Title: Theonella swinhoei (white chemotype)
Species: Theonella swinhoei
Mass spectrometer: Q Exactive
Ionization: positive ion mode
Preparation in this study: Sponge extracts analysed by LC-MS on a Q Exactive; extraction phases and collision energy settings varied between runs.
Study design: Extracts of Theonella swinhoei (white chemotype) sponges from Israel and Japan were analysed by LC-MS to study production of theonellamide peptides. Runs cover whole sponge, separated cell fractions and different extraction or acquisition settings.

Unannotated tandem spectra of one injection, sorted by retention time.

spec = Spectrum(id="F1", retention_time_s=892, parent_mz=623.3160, peak_list={92.1063: 3, 120.9667: 2, 176.9924: 10, 184.0731: 7, 203.0529: 10, 264.9817: 2, 265.0080: 30, 283.0184: 100, 284.0208: 6, 297.2420: 12, 341.2636: 2, 341.3048: 54, 342.3079: 11, 357.0535: 2, 381.2995: 4, 443.2522: 54, 444.2570: 13, 461.2637: 13, 605.3052: 6, 623.3172: 45})

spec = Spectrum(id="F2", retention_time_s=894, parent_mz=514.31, peak_list={104.0709: 100, 104.1071: 4, 105.0742: 4, 122.0813: 4, 313.2731: 48, 314.2762: 10, 325.2730: 24, 326.2766: 6, 457.2318: 3})

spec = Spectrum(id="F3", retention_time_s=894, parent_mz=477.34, peak_list={71.0862: 3, 85.1017: 3, 107.0164: 6, 120.9662: 4, 177.0326: 4, 217.0637: 3, 299.2571: 7, 300.2613: 2, 401.2057: 22, 402.2092: 7, 419.2161: 100, 420.2194: 29, 421.2215: 4, 433.2328: 4})

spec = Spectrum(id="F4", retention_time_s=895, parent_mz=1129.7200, peak_list={92.0997: 4, 95.8703: 2, 104.1074: 13, 184.0733: 3, 352.8308: 2, 427.2545: 2, 457.2376: 2, 709.2415: 2, 826.6479: 2, 1129.7198: 100})

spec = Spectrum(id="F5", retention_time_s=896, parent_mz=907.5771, peak_list={76.0763: 11, 104.1073: 3, 156.0421: 2, 184.0731: 2, 299.2577: 100, 300.2620: 17, 436.2792: 14, 437.2849: 4, 454.2914: 22, 455.2963: 3, 457.2292: 2, 782.0805: 2})

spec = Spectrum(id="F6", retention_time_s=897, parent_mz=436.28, peak_list={67.0546: 48, 104.1073: 96, 155.0106: 71, 184.0721: 60, 279.0631: 51, 351.1763: 100, 376.1216: 57, 405.7931: 51})

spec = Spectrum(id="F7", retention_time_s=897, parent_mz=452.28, peak_list={76.0763: 3, 89.0601: 5, 133.0859: 2, 155.0101: 8, 280.2637: 5, 299.2574: 27, 311.2572: 100, 312.2610: 25, 391.2227: 4})

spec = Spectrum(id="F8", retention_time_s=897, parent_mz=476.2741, peak_list={120.9663: 6, 195.0029: 3, 299.2578: 10, 300.2612: 2, 401.2058: 22, 402.2082: 5, 419.2161: 100, 420.2196: 22, 433.2336: 2})

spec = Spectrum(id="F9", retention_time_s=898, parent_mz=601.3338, peak_list={57.0707: 3, 71.0862: 4, 81.0705: 2, 83.0860: 2, 85.1016: 2, 95.0861: 4, 97.1015: 3, 98.9846: 3, 109.1016: 3, 155.0102: 24, 267.2677: 3, 341.3045: 100, 342.3079: 24})

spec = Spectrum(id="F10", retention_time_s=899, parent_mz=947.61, peak_list={184.0730: 54, 299.2569: 4, 311.2585: 2, 355.2837: 2, 435.2499: 4, 454.2928: 5, 476.3135: 16, 477.3174: 5, 494.3229: 100, 495.3273: 22})

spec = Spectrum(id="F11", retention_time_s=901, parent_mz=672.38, peak_list={95.0859: 2, 97.1015: 4, 109.1014: 2, 111.1170: 5, 123.1168: 3, 125.1324: 3, 137.1322: 3, 151.1476: 2, 207.2104: 5, 225.2210: 4, 243.2311: 3, 299.2574: 100, 300.2607: 18, 313.2729: 2, 317.2679: 22, 318.2717: 4, 475.2890: 3})

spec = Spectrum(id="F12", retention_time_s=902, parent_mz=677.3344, peak_list={339.2484: 5, 361.0721: 4, 515.2820: 100, 516.2851: 26, 677.3336: 91})

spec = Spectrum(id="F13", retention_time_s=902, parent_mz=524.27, peak_list={86.0968: 2, 104.1073: 33, 105.1102: 3, 120.9662: 3, 145.9978: 3, 164.0081: 3, 184.0732: 46, 185.0766: 4, 361.2738: 3, 383.2546: 3, 463.2211: 22, 464.2230: 5, 481.2319: 100, 482.2353: 27, 524.2745: 12})

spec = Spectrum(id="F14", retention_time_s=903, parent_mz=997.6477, peak_list={72.0811: 3, 92.1057: 7, 104.1073: 34, 105.1111: 3, 155.0106: 4, 184.0732: 15, 185.0981: 45, 186.1057: 25, 193.1591: 6, 355.2840: 16, 356.2906: 3, 361.2741: 22, 419.2199: 3, 435.2509: 5, 494.3252: 3, 495.3291: 3, 498.7527: 3, 502.2911: 3, 791.6066: 16, 792.6088: 6, 953.6577: 100, 954.6634: 64})

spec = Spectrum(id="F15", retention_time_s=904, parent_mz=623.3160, peak_list={176.9920: 10, 184.0733: 9, 203.0526: 15, 265.0078: 31, 283.0184: 100, 284.0216: 3, 297.2417: 11, 341.3041: 54, 342.3066: 13, 357.0559: 3, 381.2973: 6, 443.2527: 52, 444.2559: 13, 461.2618: 12, 462.2639: 3, 605.3079: 3, 623.3167: 43})

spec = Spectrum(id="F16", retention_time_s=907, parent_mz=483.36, peak_list={86.0969: 4, 104.1073: 52, 105.1105: 4, 184.0731: 100, 185.0767: 7, 343.2832: 4, 464.3131: 7, 465.3162: 3})

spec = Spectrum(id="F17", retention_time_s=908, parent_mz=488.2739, peak_list={73.0291: 5, 120.9662: 15, 145.9973: 3, 164.0081: 12, 195.0027: 3, 325.2731: 22, 326.2763: 5, 427.2216: 18, 428.2249: 4, 431.2158: 3, 445.2318: 100, 446.2352: 24, 488.2811: 9})

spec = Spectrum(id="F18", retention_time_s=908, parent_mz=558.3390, peak_list={56.0503: 5, 83.0861: 4, 97.1017: 4, 103.0392: 2, 104.0709: 100, 104.1073: 4, 105.0742: 3, 111.1169: 3, 132.0653: 5, 357.2992: 48, 358.3023: 11, 499.2768: 4, 540.4041: 27, 541.4071: 11})

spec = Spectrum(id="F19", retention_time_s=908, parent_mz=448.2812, peak_list={57.0707: 2, 126.0526: 4, 145.9972: 3, 284.2582: 5, 325.2695: 7, 346.3084: 9, 387.2265: 16, 388.2270: 3, 391.3661: 11, 405.2369: 100, 406.2404: 23, 429.3359: 2, 439.7923: 11, 440.2939: 3, 448.2796: 9})

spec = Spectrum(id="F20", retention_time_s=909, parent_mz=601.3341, peak_list={57.0706: 3, 71.0862: 4, 81.0705: 2, 85.1016: 3, 95.0859: 4, 97.1015: 2, 98.9844: 3, 109.1014: 2, 155.0101: 24, 261.0359: 2, 267.2676: 3, 317.0637: 2, 341.3044: 100, 342.3077: 23})

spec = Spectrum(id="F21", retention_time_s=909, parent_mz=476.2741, peak_list={120.9663: 11, 140.0682: 4, 145.9980: 3, 164.0081: 7, 195.0029: 4, 299.2578: 5, 313.2731: 14, 314.2752: 4, 401.2058: 7, 415.2209: 19, 416.2240: 4, 419.2157: 34, 420.2189: 7, 433.2318: 100, 434.2353: 22, 476.2739: 7})

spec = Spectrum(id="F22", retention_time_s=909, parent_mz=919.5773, peak_list={92.0995: 2, 104.1070: 2, 184.0726: 3, 216.0634: 4, 282.2787: 2, 294.2781: 2, 299.2577: 17, 313.2733: 59, 314.2753: 9, 325.2729: 100, 326.2768: 16, 393.2403: 5, 405.2382: 4, 436.2820: 8, 448.2817: 8, 454.2928: 7, 455.2926: 2, 466.2929: 5})

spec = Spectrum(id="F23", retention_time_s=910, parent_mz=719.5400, peak_list={109.1014: 5, 135.1166: 2, 233.2257: 2, 237.0101: 6, 239.2367: 5, 313.2727: 5, 329.0575: 2, 383.2197: 4, 391.0103: 4, 409.0231: 17, 563.5029: 100, 564.5063: 63, 565.5099: 12, 576.5057: 4, 577.5153: 29, 578.5190: 13})

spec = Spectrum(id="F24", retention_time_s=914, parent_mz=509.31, peak_list={86.0969: 4, 104.1073: 100, 184.0731: 82, 261.2206: 3, 325.2737: 2, 355.2841: 5, 429.3190: 3, 449.2018: 6, 492.3455: 9})

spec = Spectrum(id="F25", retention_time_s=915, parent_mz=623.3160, peak_list={104.1072: 4, 120.9667: 2, 176.9917: 11, 184.0735: 10, 203.0522: 12, 265.0081: 31, 283.0185: 100, 284.0235: 3, 297.2424: 11, 298.2455: 3, 341.3044: 50, 342.3080: 13, 357.0570: 5, 381.2988: 6, 443.2523: 61, 444.2577: 14, 461.2638: 10, 605.3102: 5, 623.3152: 44})

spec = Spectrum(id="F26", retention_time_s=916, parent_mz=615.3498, peak_list={57.0707: 3, 71.0862: 4, 81.0703: 3, 83.0860: 4, 89.0600: 4, 95.0859: 6, 97.1016: 4, 98.9846: 8, 104.1071: 2, 109.0284: 3, 109.1014: 5, 111.1170: 3, 133.0861: 3, 155.0101: 12, 173.0204: 6, 184.0730: 4, 261.0356: 5, 354.3360: 7, 355.3198: 100, 356.3232: 25, 425.3260: 4, 579.4296: 3})

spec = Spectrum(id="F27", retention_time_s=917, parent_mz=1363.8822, peak_list={481.3157: 1, 513.3403: 3, 677.4216: 9, 678.4255: 2, 709.4485: 21, 710.4514: 6, 873.5296: 3, 874.5385: 1, 1167.7742: 3, 1168.7822: 1, 1363.8829: 100})

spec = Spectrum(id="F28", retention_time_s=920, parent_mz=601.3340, peak_list={57.0706: 3, 71.0862: 4, 85.1018: 2, 95.0860: 4, 97.1016: 3, 98.9845: 3, 109.1015: 3, 155.0102: 23, 261.0364: 2, 267.2677: 3, 317.0627: 2, 341.3045: 100, 342.3078: 24})

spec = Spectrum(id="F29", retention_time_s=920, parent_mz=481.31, peak_list={86.0969: 4, 104.1073: 77, 184.0731: 100, 211.2059: 3, 285.2417: 10, 299.2591: 2, 325.2731: 49, 326.2765: 14, 327.2806: 2, 464.3128: 15})

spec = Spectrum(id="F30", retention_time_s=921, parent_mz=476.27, peak_list={95.0862: 3, 104.1078: 7, 120.9661: 13, 140.0681: 27, 164.0089: 8, 166.0625: 13, 184.0731: 20, 195.0038: 6, 299.2594: 7, 307.1102: 6, 313.2729: 15, 314.2776: 3, 363.1728: 10, 401.2075: 7, 415.2204: 18, 416.2249: 3, 417.2410: 3, 419.2156: 45, 420.2197: 10, 433.2319: 100, 434.2349: 25, 476.2736: 6})

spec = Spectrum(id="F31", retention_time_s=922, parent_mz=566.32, peak_list={86.0969: 19, 92.1071: 3, 104.1073: 45, 105.1110: 4, 146.9816: 65, 184.0730: 24, 185.0772: 4, 361.2733: 8, 383.2548: 26, 384.2599: 8, 507.2478: 100, 508.2509: 29, 525.3227: 3, 549.2734: 33, 566.3239: 17})

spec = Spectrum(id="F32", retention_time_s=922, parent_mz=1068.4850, peak_list={104.1072: 19, 142.9987: 3, 155.0087: 3, 155.0701: 100, 156.0735: 4, 173.0802: 5, 212.7625: 3, 241.1059: 16, 257.0520: 3, 259.1161: 10, 264.0743: 3, 313.2717: 4, 325.2724: 3, 445.2319: 4, 504.3048: 3, 621.8077: 3, 730.4557: 3})

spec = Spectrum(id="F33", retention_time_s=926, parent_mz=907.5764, peak_list={104.1075: 2, 155.0105: 2, 216.0627: 2, 299.2573: 4, 313.2732: 100, 314.2767: 14, 393.2382: 8, 436.2826: 11, 454.2927: 9})

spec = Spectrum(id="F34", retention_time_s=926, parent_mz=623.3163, peak_list={104.1074: 3, 164.8944: 3, 176.9916: 11, 184.0732: 17, 195.0023: 4, 203.0526: 6, 265.0074: 38, 283.0184: 100, 284.0215: 5, 297.2418: 6, 341.3042: 61, 342.3071: 6, 357.0568: 4, 381.2977: 4, 437.2056: 4, 443.2526: 67, 444.2546: 24, 461.2637: 11, 498.2546: 3, 562.8719: 3, 605.3002: 4, 623.3170: 54})

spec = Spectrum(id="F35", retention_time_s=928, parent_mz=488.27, peak_list={73.0290: 4, 120.9661: 5, 133.0860: 3, 145.9979: 2, 164.0079: 3, 195.0029: 2, 325.2732: 7, 427.2213: 20, 428.2254: 5, 445.2316: 100, 446.2351: 26})

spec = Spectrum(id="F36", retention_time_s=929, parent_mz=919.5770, peak_list={143.9565: 2, 155.0106: 7, 198.0518: 3, 216.0632: 8, 251.2350: 2, 282.2772: 3, 294.2772: 3, 299.2589: 2, 313.2730: 100, 314.2759: 15, 325.2732: 92, 326.2781: 15, 368.8131: 2, 393.2371: 7, 405.2392: 3, 436.2813: 14, 448.2827: 2, 454.2907: 9, 461.3849: 3, 466.2915: 3, 842.5386: 2})

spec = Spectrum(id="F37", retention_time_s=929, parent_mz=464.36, peak_list={89.0602: 11, 104.1072: 2, 133.0861: 2, 155.0099: 5, 177.1119: 5, 184.0729: 4, 252.2319: 6, 270.2423: 52, 271.2454: 12, 285.2427: 2, 294.2783: 7, 325.2731: 100, 385.2914: 28, 405.2377: 6, 406.2410: 18, 407.2429: 2, 436.3641: 6, 446.3472: 45, 447.3513: 11})

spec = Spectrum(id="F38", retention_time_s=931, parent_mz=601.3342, peak_list={57.0706: 3, 71.0861: 3, 81.0703: 2, 85.1018: 2, 95.0859: 4, 97.1017: 3, 98.9845: 3, 155.0101: 23, 261.0366: 3, 267.2680: 3, 317.0630: 2, 341.3044: 100, 342.3077: 23})

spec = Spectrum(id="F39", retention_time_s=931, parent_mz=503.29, peak_list={86.0970: 5, 104.1073: 49, 146.9816: 5, 299.2576: 3, 325.2735: 4, 427.2212: 10, 428.2257: 3, 445.2310: 100, 446.2352: 14, 447.2390: 3})

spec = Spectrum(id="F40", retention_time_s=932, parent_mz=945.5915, peak_list={76.0762: 10, 156.0419: 4, 325.2731: 100, 326.2767: 17, 462.2979: 14, 463.3004: 3, 480.3076: 26, 481.3108: 4})

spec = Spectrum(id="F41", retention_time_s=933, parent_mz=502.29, peak_list={120.9662: 2, 325.2734: 6, 427.2214: 22, 428.2242: 5, 445.2319: 100, 446.2353: 25, 502.2903: 3})

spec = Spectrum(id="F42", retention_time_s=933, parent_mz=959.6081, peak_list={76.0763: 12, 104.1073: 4, 156.0423: 4, 184.0733: 3, 230.0790: 4, 325.2731: 100, 326.2764: 19, 445.2322: 2, 462.2974: 15, 463.3015: 2, 480.3075: 24, 481.3111: 6})

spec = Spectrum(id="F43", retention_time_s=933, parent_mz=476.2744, peak_list={104.1072: 8, 119.0856: 3, 120.9662: 16, 164.0081: 12, 166.0626: 32, 184.0733: 8, 195.0029: 4, 313.2729: 26, 314.2766: 5, 363.1706: 6, 401.2066: 4, 415.2209: 15, 416.2262: 4, 417.2378: 3, 419.2147: 13, 433.2318: 100, 434.2356: 24, 458.3046: 4, 476.2715: 7})

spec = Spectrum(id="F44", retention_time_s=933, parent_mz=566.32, peak_list={86.0969: 18, 92.0989: 2, 104.1073: 46, 146.9816: 61, 184.0731: 34, 185.0764: 4, 361.2722: 10, 383.2549: 23, 384.2603: 6, 507.2479: 100, 508.2511: 27, 549.2744: 21, 566.3201: 17})

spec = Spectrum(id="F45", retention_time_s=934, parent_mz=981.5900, peak_list={104.1073: 3, 325.2751: 2, 427.2215: 32, 428.2245: 5, 445.2319: 100, 446.2352: 19, 502.2893: 21, 503.2921: 4})

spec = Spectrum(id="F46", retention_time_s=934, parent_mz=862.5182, peak_list={104.1075: 2, 229.1436: 2, 325.2749: 5, 427.2214: 24, 428.2260: 5, 445.2320: 100, 446.2345: 18, 502.2896: 13})

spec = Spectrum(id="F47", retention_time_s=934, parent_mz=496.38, peak_list={86.0969: 3, 104.1073: 23, 105.1107: 3, 184.0731: 100, 185.0766: 7, 325.2731: 18, 478.3248: 2})

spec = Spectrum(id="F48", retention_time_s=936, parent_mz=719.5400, peak_list={109.1019: 3, 123.1172: 2, 135.1168: 2, 184.0741: 2, 237.0104: 4, 239.2365: 6, 391.0148: 3, 409.0234: 10, 563.5031: 100, 564.5065: 59, 565.5083: 12, 576.5066: 2, 577.5145: 25, 578.5208: 11, 579.5250: 4})

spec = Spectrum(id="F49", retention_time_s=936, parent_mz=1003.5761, peak_list={92.1061: 3, 104.1072: 16, 181.9950: 62, 184.0732: 27, 325.2773: 2, 426.2481: 2, 427.2231: 3, 445.2315: 27, 446.2353: 3, 449.2029: 69, 450.2076: 12, 467.2147: 10, 502.2911: 2, 524.2720: 100, 525.2755: 24, 530.3254: 2, 812.0458: 2})

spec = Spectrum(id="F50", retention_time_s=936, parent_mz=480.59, peak_list={76.0763: 11, 104.1072: 2, 156.0417: 2, 184.0735: 3, 230.0782: 3, 325.2730: 100, 326.2765: 25, 462.2975: 3})

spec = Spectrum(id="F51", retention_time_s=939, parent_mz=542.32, peak_list={86.0969: 25, 89.0602: 2, 104.0708: 13, 104.1073: 57, 146.9816: 96, 184.0731: 87, 185.0767: 2, 229.1056: 4, 244.9920: 3, 323.1494: 2, 337.2732: 28, 338.2758: 6, 340.2924: 3, 359.2568: 12, 360.2570: 2, 379.2115: 3, 395.1707: 3, 451.2329: 3, 483.2480: 100, 484.2522: 23, 524.4077: 3})

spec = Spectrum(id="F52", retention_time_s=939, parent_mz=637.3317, peak_list={89.0603: 2, 92.0990: 3, 184.0725: 10, 263.0676: 4, 265.0078: 3, 283.0184: 100, 284.0211: 8, 311.2579: 5, 355.3198: 41, 356.3240: 5, 637.3299: 6})

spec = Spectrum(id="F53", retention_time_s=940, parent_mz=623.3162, peak_list={73.0291: 4, 89.0605: 4, 104.1076: 14, 120.9664: 3, 133.0860: 4, 176.9923: 11, 184.0731: 20, 203.0530: 14, 265.0076: 37, 283.0186: 100, 283.0483: 5, 297.2415: 5, 341.3043: 49, 342.3092: 16, 381.2988: 4, 412.8961: 3, 443.2526: 73, 444.2557: 21, 461.2634: 6, 507.2454: 5, 605.3027: 4, 623.3160: 48})

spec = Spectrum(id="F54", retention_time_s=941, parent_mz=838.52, peak_list={104.1071: 5, 116.0708: 3, 325.2719: 2, 427.2209: 26, 428.2263: 3, 445.2315: 100, 446.2345: 20, 502.2909: 14})

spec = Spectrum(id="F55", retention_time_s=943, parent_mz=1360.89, peak_list={104.1077: 7, 157.1882: 2, 269.2862: 2, 445.2403: 2, 495.3370: 4, 579.1424: 2, 607.5347: 2, 620.1979: 2, 691.4366: 14, 692.4472: 3, 751.4998: 2, 942.4247: 2, 1134.7024: 3, 1360.8894: 100})

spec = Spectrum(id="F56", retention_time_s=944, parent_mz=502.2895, peak_list={120.9661: 7, 195.0021: 3, 313.2726: 5, 325.2732: 10, 326.2780: 3, 427.2213: 22, 428.2235: 5, 445.2318: 100, 446.2349: 22})

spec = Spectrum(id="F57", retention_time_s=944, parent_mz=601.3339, peak_list={57.0707: 3, 71.0862: 4, 81.0704: 2, 83.0861: 2, 85.1018: 2, 95.0860: 4, 97.1015: 3, 98.9846: 3, 109.1014: 3, 155.0102: 24, 267.2678: 2, 341.3044: 100, 342.3078: 23})

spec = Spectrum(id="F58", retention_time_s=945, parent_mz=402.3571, peak_list={55.0550: 6, 56.0503: 7, 57.0706: 20, 69.0705: 29, 71.0862: 23, 81.0705: 6, 83.0860: 52, 85.1017: 14, 97.1015: 80, 98.1048: 5, 104.0709: 98, 111.1170: 45, 122.0814: 6, 125.1325: 22, 130.0859: 8, 132.0656: 18, 139.1480: 6, 148.0965: 40, 255.2684: 17, 370.3309: 41, 371.3357: 10, 402.3570: 100})

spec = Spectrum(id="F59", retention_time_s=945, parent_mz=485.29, peak_list={83.0860: 2, 95.0859: 4, 97.1016: 3, 104.1073: 13, 105.1107: 4, 109.1014: 3, 155.0099: 5, 181.9952: 3, 184.0732: 12, 185.0766: 4, 186.0775: 4, 313.2731: 100, 314.2763: 22, 343.2831: 4, 449.2663: 3, 466.3178: 3})

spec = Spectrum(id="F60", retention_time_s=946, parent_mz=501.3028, peak_list={120.9662: 2, 313.2727: 3, 325.2720: 3, 427.2209: 7, 445.2319: 31, 501.3023: 100})

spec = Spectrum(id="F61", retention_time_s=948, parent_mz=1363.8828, peak_list={104.1077: 1, 355.3160: 1, 495.3302: 2, 499.3245: 3, 691.4385: 10, 692.4413: 3, 695.4324: 22, 696.4341: 5, 887.5446: 4, 888.5574: 1, 959.4727: 1, 1167.7860: 3, 1168.7777: 1, 1361.8998: 4, 1363.8832: 100})

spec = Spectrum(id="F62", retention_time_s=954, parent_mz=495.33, peak_list={86.0968: 3, 104.1072: 27, 170.0573: 3, 184.0730: 100, 299.2571: 3, 325.2730: 6, 478.3287: 6})

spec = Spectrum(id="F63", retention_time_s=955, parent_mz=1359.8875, peak_list={104.1076: 1, 495.3296: 3, 691.4381: 11, 692.4457: 3, 887.5453: 2, 888.5544: 1, 1075.6526: 3, 1076.6472: 2, 1133.6925: 4, 1134.7097: 1, 1163.7759: 1, 1359.8878: 100})
